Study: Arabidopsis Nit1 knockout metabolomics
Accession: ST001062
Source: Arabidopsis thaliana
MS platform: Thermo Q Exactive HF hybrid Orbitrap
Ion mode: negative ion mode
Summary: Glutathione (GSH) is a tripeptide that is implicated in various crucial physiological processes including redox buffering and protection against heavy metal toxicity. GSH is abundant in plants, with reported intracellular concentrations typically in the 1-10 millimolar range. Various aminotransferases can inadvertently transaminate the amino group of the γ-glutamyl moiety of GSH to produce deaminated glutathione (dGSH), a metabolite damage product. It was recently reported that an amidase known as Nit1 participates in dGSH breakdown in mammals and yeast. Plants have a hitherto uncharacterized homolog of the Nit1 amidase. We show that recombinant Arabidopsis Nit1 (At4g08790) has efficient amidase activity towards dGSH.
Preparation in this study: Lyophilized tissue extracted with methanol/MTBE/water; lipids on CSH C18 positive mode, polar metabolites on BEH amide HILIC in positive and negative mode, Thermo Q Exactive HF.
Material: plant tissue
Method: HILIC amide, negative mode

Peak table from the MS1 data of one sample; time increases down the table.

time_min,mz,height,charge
4.06,257.8193,4.7e5,-
4.06,175.0604,4.2e5,-
4.06,337.0700,4.0e5,-
4.06,259.9313,2.6e5,-
4.06,101.9326,2.6e5,-
4.08,187.8604,1.7e6,-
4.09,189.8575,1.0e6,-
4.10,89.0232,2.4e6,-
4.10,91.0025,1.7e6,-
4.10,385.0895,8.4e5,-
4.10,339.0674,2.5e5,1
4.10,347.0987,2.5e6,1
4.10,322.0935,2.3e6,1
4.10,387.1665,1.9e6,-
4.11,112.9845,3.4e5,-
4.14,129.0376,4.9e5,-
4.16,111.0076,4.4e5,-
4.17,147.0653,1.7e6,-
4.17,129.0182,1.1e6,-
4.17,404.1201,9.9e5,1
4.17,133.0495,9.2e5,-
4.17,350.0370,7.2e5,1
4.17,388.1699,3.8e5,-
4.17,335.0734,3.4e5,1
4.18,424.1467,7.8e5,1
4.18,377.1007,7.2e5,1
4.18,112.9864,5.4e5,-
4.18,71.0125,4.4e5,-
4.20,122.9746,1.1e6,-
4.20,85.0282,7.3e5,-
4.20,243.0509,7.2e5,-
4.20,186.1129,4.5e5,-
4.20,389.1350,3.1e5,-
4.20,140.9852,3.0e5,-
4.21,83.0126,5.3e5,-
4.21,351.8615,4.0e5,-
4.21,288.0445,3.7e5,-
4.21,353.8586,3.5e5,-
4.22,91.0024,1.8e6,-
4.22,147.0653,1.4e6,-
4.22,151.0027,3.0e5,-
4.22,227.0195,2.3e5,-
4.23,287.0411,2.9e6,-
4.23,129.0375,6.0e5,-
4.23,87.0074,4.4e5,-
4.23,211.0279,3.3e5,-
4.23,189.0762,3.1e5,-
4.24,83.0126,1.3e6,-
4.24,115.0025,1.2e6,1
4.24,100.0028,9.2e5,-
4.24,323.0179,3.2e5,-
4.24,113.9902,3.1e5,-
4.24,127.0026,2.7e5,-
4.25,292.0313,6.7e5,1
4.25,112.0109,4.5e5,-
4.25,159.0290,1.3e6,1
4.25,281.0516,3.2e5,-
4.25,254.0031,2.6e5,-
4.26,175.0240,3.6e6,1
4.26,177.0397,1.8e6,-
4.26,116.9274,4.7e5,-
4.26,362.1542,4.4e5,-
4.26,136.8621,3.8e5,-
4.26,281.0703,2.3e5,-
4.27,223.0457,2.6e6,1
4.27,144.0010,1.6e6,-
4.27,132.8668,1.6e6,-
4.27,418.1353,1.5e6,-
4.27,134.8640,9.6e5,-
4.27,124.9869,6.1e5,-
4.27,226.9351,3.7e5,-
4.27,213.0168,3.6e5,-
4.27,315.8846,3.4e5,-
4.27,253.9418,3.1e5,-
4.27,397.1272,2.9e5,-
4.27,217.0715,2.7e5,-
4.27,185.0027,2.6e5,-
4.28,226.9829,4.2e5,-
4.28,253.9997,3.3e5,-
4.28,199.0971,2.4e5,-
4.28,112.0109,6.8e5,-
4.28,172.9665,4.2e5,-
4.31,361.1508,2.3e6,-
4.31,208.9855,1.6e6,1
4.31,391.0327,1.2e6,1
4.31,385.1508,1.1e6,1
4.31,140.0091,1.0e6,-
4.31,377.0539,4.2e5,-
4.31,469.0815,3.6e5,-
4.31,419.1391,3.2e5,-
4.31,581.1883,3.1e5,-
4.31,423.1610,3.0e5,-
4.31,351.0573,3.0e5,-
4.31,315.0032,2.9e5,-
4.31,390.0365,2.9e5,-
4.31,421.1278,2.8e5,-
4.31,155.0089,2.7e5,-
4.31,320.1036,2.4e5,-
4.31,122.9746,3.7e6,-
4.31,83.0126,2.4e6,-
